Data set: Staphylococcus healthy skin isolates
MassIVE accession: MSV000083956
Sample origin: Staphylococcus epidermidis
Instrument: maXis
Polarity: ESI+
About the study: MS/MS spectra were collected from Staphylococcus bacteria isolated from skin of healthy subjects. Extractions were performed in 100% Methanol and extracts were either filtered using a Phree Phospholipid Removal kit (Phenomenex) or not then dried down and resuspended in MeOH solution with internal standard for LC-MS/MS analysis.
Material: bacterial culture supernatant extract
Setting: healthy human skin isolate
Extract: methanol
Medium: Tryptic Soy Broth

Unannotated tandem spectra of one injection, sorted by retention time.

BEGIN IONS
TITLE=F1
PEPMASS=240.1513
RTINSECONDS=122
166.060 100
223.154 93
235.118 82
234.123 77
110.069 62
116.074 50
199.183 47
229.157 38
111.076 37
207.154 25
221.145 24
229.136 23
144.109 22
86.098 22
173.118 18
224.107 18
237.125 17
86.081 16
140.107 15
200.196 15
115.075 15
181.107 14
END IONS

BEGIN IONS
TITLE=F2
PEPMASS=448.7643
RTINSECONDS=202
116.070 100
171.149 57
199.142 33
227.100 22
342.183 20
217.130 18
226.121 16
358.218 16
427.265 15
245.129 15
195.116 14
120.079 13
101.073 12
215.132 11
171.122 10
230.114 10
233.156 9
228.110 9
431.270 9
166.087 9
84.039 8
237.125 8
END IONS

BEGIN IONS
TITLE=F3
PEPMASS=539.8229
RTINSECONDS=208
229.154 100
215.139 46
197.130 33
245.113 29
539.823 28
326.206 28
195.113 25
169.133 21
116.070 18
183.151 17
244.131 16
171.153 12
327.212 11
230.155 10
230.115 9
213.128 9
167.114 9
226.119 8
211.139 8
314.182 8
263.137 8
228.119 6
END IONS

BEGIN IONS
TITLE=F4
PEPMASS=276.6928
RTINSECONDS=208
211.140 100
86.098 91
229.153 85
228.174 50
183.148 47
132.099 47
258.012 35
240.137 31
222.111 30
209.162 27
213.069 27
165.119 26
199.178 25
261.158 24
211.111 20
254.166 17
227.130 14
90.068 10
178.175 9
211.253 9
227.783 9
END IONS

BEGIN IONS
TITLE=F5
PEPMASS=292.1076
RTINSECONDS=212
292.107 100
274.096 16
247.079 15
264.109 13
160.060 10
228.162 9
161.062 9
188.149 5
178.087 5
275.101 4
233.039 4
132.038 4
146.060 4
229.073 3
235.071 3
248.093 3
226.158 3
275.074 3
290.074 3
147.054 3
272.119 3
223.081 2
END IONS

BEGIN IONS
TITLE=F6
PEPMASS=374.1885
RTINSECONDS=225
263.138 100
174.127 84
231.147 52
259.145 35
116.072 34
217.131 23
233.125 16
106.063 7
229.151 6
279.148 6
118.063 6
264.140 6
231.112 5
232.110 5
119.095 5
358.208 5
183.147 4
116.046 4
261.132 4
211.142 4
232.152 4
283.125 4
END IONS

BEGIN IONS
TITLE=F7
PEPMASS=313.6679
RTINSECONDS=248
116.070 100
301.127 46
273.133 37
206.056 15
183.147 15
211.144 13
274.132 11
302.126 9
117.068 6
301.082 6
178.055 6
END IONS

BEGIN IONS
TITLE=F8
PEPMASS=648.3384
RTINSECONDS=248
229.154 100
261.164 24
244.129 22
230.144 20
374.190 19
392.190 17
646.351 17
420.190 15
230.118 13
245.097 13
293.123 13
215.127 12
261.124 12
296.117 12
344.190 12
440.248 12
394.211 11
229.099 10
295.122 10
355.147 10
251.129 10
421.209 10
END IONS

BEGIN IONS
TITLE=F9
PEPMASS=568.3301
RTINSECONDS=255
230.114 100
221.092 58
193.095 38
226.118 32
229.149 25
222.095 20
231.105 17
568.327 16
469.255 15
215.135 15
223.180 13
232.118 12
409.249 12
116.070 10
269.179 10
468.214 10
339.201 8
245.119 7
310.178 7
109.036 7
157.022 7
259.134 7
END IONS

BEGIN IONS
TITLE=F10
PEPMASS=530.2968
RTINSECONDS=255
229.150 100
530.289 78
155.082 30
230.133 24
512.290 20
397.208 19
107.050 18
213.129 17
215.143 16
494.188 16
230.163 15
256.122 15
275.012 14
347.093 14
271.132 14
183.150 14
156.089 13
181.170 13
211.108 13
287.176 13
231.153 13
274.158 13
END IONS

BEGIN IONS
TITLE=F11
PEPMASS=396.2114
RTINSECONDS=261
229.151 100
353.137 35
325.140 30
230.156 19
183.150 16
258.060 10
326.143 9
86.099 8
354.110 6
328.184 6
116.073 5
259.061 5
334.134 5
266.137 5
90.059 5
354.165 5
230.052 5
211.002 5
102.048 4
325.094 4
164.090 4
279.237 4
END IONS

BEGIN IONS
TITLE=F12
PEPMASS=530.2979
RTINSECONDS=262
229.153 100
530.293 26
299.135 24
200.069 18
273.139 18
200.046 14
300.129 14
188.046 14
301.140 12
255.123 10
310.098 10
271.147 9
376.190 8
211.122 8
105.070 8
257.156 8
399.215 7
206.076 7
358.124 7
185.037 7
314.161 7
387.132 7
END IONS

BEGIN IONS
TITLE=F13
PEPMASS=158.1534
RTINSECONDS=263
158.153 100
102.092 16
END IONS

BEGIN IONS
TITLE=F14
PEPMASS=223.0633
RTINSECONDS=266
138.055 100
200.062 83
221.150 78
END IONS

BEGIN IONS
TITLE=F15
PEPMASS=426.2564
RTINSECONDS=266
215.139 100
424.234 28
211.147 25
310.186 25
239.042 22
279.141 21
184.126 21
380.150 21
148.064 20
426.262 20
254.113 20
309.180 20
308.153 20
229.136 19
245.095 19
171.044 18
393.091 17
175.129 16
147.074 16
169.140 15
328.098 15
256.096 15
END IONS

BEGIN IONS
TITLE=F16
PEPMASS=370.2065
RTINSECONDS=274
229.155 100
273.137 100
274.142 51
301.124 33
178.069 21
302.126 19
207.055 16
230.154 14
306.106 14
160.047 14
368.189 13
132.102 13
99.985 12
229.108 12
218.032 12
308.125 11
185.161 11
183.131 9
318.140 9
326.195 9
160.021 9
241.147 9
END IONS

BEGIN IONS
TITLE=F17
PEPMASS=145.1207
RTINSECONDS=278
145.119 100
89.062 33
83.051 24
101.062 15
125.096 15
139.012 13
104.073 9
127.051 3
END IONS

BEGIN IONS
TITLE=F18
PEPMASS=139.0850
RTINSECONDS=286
139.084 100
121.079 33
94.069 19
92.056 16
END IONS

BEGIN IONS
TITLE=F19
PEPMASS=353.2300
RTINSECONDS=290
353.229 100
235.062 22
142.944 17
336.126 17
287.100 17
340.202 16
226.044 16
254.114 15
315.021 14
308.971 13
222.105 12
222.048 10
133.155 7
214.961 7
237.056 7
299.745 7
329.794 5
END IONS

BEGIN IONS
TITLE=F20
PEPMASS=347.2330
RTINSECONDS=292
200.162 100
251.157 34
347.234 21
234.160 20
275.226 15
219.099 14
325.138 14
119.050 14
213.064 14
273.214 12
197.087 11
291.163 10
215.101 8
261.847 6
204.128 5
277.099 5
278.723 5
END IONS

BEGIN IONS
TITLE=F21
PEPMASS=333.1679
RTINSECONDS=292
107.083 100
196.096 82
304.063 75
220.126 73
229.155 64
271.169 60
237.094 53
230.077 52
267.074 49
280.231 49
317.227 47
328.857 42
285.098 41
227.936 25
END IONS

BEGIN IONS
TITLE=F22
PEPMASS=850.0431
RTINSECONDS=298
808.012 100
850.036 52
809.008 14
543.950 13
584.952 10
635.992 9
523.958 9
266.193 9
725.048 9
227.923 8
296.134 8
471.959 8
719.869 8
238.958 8
288.019 7
359.947 7
173.120 7
245.934 7
248.922 7
217.134 7
552.068 7
675.934 7
END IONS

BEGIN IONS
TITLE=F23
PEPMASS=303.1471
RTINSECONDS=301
172.079 100
207.052 92
266.132 85
101.113 77
150.057 71
245.125 64
254.169 51
149.017 49
274.124 49
155.116 25
202.087 25
224.116 25
END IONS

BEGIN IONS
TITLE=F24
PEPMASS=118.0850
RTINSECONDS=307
118.086 100
118.052 14
END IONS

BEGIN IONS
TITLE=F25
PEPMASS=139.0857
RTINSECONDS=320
139.088 100
109.084 8
111.007 6
114.963 3
END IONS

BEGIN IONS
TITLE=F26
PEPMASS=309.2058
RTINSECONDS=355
309.205 100
221.118 58
115.037 46
253.139 23
203.103 22
277.172 15
254.130 12
175.109 12
223.126 10
193.119 9
85.026 9
279.208 8
195.085 8
161.093 8
149.087 8
278.193 8
83.086 7
254.154 7
120.083 6
176.114 6
193.095 6
194.119 6
END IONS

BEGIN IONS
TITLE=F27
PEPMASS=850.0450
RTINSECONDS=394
807.988 100
808.993 33
359.941 14
713.298 14
287.135 14
294.181 13
397.973 13
563.927 12
235.133 11
256.970 10
300.159 10
130.058 10
655.965 10
229.063 10
277.968 10
187.090 9
223.113 9
319.893 9
354.125 9
447.184 9
200.097 8
349.294 8
END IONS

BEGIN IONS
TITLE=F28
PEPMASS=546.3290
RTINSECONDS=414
375.171 100
487.298 70
431.223 35
263.044 28
376.180 28
488.306 28
319.109 23
489.296 15
509.258 12
488.267 9
264.028 9
320.110 8
432.244 7
319.042 6
505.237 5
487.084 5
487.116 5
393.193 4
488.194 4
END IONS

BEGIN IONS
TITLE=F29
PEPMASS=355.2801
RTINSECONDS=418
355.283 100
331.311 36
313.287 25
307.085 24
332.175 21
332.311 19
124.070 18
119.078 13
283.251 13
333.280 12
338.245 12
129.065 11
336.209 11
353.267 9
142.939 6
210.946 6
332.724 5
END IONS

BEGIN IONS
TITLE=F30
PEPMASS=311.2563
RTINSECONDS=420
311.254 100
303.190 50
129.091 30
142.942 24
183.062 24
275.284 22
285.156 22
303.152 22
174.852 20
139.112 19
209.189 19
204.251 18
164.916 14
296.156 14
309.181 13
284.971 10
220.778 9
285.971 5
END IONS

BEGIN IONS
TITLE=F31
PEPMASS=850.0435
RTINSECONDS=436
807.986 100
850.039 44
675.992 20
675.959 19
438.181 18
307.971 17
312.080 17
808.996 16
153.004 15
360.191 14
213.150 13
584.969 12
148.008 12
359.296 12
451.956 12
201.119 12
544.954 11
431.931 11
227.927 10
328.935 10
807.881 10
246.919 10
END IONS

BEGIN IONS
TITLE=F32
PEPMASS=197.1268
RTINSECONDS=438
197.124 100
169.131 11
131.948 4
181.089 4
169.041 4
END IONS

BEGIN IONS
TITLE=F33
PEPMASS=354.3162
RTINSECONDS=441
331.299 100
354.318 79
79.018 38
279.193 36
253.821 28
142.954 28
331.167 27
283.255 27
313.283 24
222.061 23
335.223 17
335.289 15
131.085 12
195.953 6
END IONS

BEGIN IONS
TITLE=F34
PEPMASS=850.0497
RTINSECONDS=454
808.003 100
451.958 17
369.329 15
340.927 13
309.968 11
231.086 10
807.758 10
675.991 10
524.356 10
655.976 10
552.009 9
299.935 9
483.263 9
301.984 9
811.110 9
319.930 9
807.687 9
808.971 9
173.982 9
523.964 9
321.911 8
618.488 8
END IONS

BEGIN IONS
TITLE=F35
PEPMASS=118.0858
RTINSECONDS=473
118.088 100
118.054 14
END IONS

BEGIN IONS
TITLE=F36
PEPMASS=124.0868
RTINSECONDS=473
124.086 100
124.059 9
123.118 7
123.957 7
END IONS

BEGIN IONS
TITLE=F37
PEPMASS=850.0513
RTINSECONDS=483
807.987 100
809.002 59
850.063 59
675.989 44
627.330 24
175.990 24
246.916 21
594.534 20
245.932 18
299.931 17
625.177 17
265.999 15
603.177 15
237.899 15
445.824 15
803.772 15
355.276 14
359.034 14
363.241 14
518.219 14
458.698 13
277.920 13
END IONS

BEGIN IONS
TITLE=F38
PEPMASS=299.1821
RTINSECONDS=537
299.181 100
179.169 31
227.056 26
195.114 16
283.161 13
226.947 12
210.780 8
134.954 7
284.055 7
END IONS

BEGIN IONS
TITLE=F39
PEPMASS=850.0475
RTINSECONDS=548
808.008 100
850.044 43
563.968 19
319.941 18
189.129 11
809.011 10
99.082 10
225.051 10
272.916 9
543.968 9
318.913 9
676.011 9
359.919 8
808.967 8
131.037 8
806.091 8
250.913 8
337.951 8
261.947 7
564.966 7
172.999 7
166.028 7
END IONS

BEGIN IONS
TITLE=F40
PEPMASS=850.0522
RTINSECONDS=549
807.999 100
850.057 33
675.977 24
809.014 17
299.925 9
678.007 8
496.221 7
246.917 7
451.960 7
429.922 7
300.923 7
245.916 7
471.970 7
655.954 7
807.865 6
471.012 6
563.938 6
431.943 6
236.966 5
346.971 5
473.952 5
175.948 4
END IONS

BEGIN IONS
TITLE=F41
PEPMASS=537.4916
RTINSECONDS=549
537.496 100
535.271 19
282.281 17
151.143 15
267.284 15
281.296 12
335.072 12
355.041 10
279.230 9
299.292 8
299.318 7
195.246 5
203.066 5
520.093 5
END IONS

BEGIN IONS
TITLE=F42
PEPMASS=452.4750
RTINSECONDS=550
228.232 100
307.039 27
242.234 26
325.031 23
206.150 22
450.355 21
243.130 14
88.950 10
301.159 10
END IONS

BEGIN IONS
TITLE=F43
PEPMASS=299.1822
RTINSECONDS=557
299.184 100
110.072 19
95.076 17
146.005 6
192.851 6
220.053 6
263.260 6
267.994 6
END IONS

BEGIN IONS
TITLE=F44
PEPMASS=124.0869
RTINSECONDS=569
124.085 100
123.096 15
124.034 5
124.053 3
END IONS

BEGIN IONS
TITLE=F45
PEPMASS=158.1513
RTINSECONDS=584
158.155 100
115.965 16
148.959 12
END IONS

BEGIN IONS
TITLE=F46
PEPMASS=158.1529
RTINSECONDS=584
158.156 100
133.975 9
END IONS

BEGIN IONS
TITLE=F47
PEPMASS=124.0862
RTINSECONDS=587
124.086 100
121.963 6
END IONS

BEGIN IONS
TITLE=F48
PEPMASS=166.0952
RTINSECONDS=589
166.094 100
149.072 24
END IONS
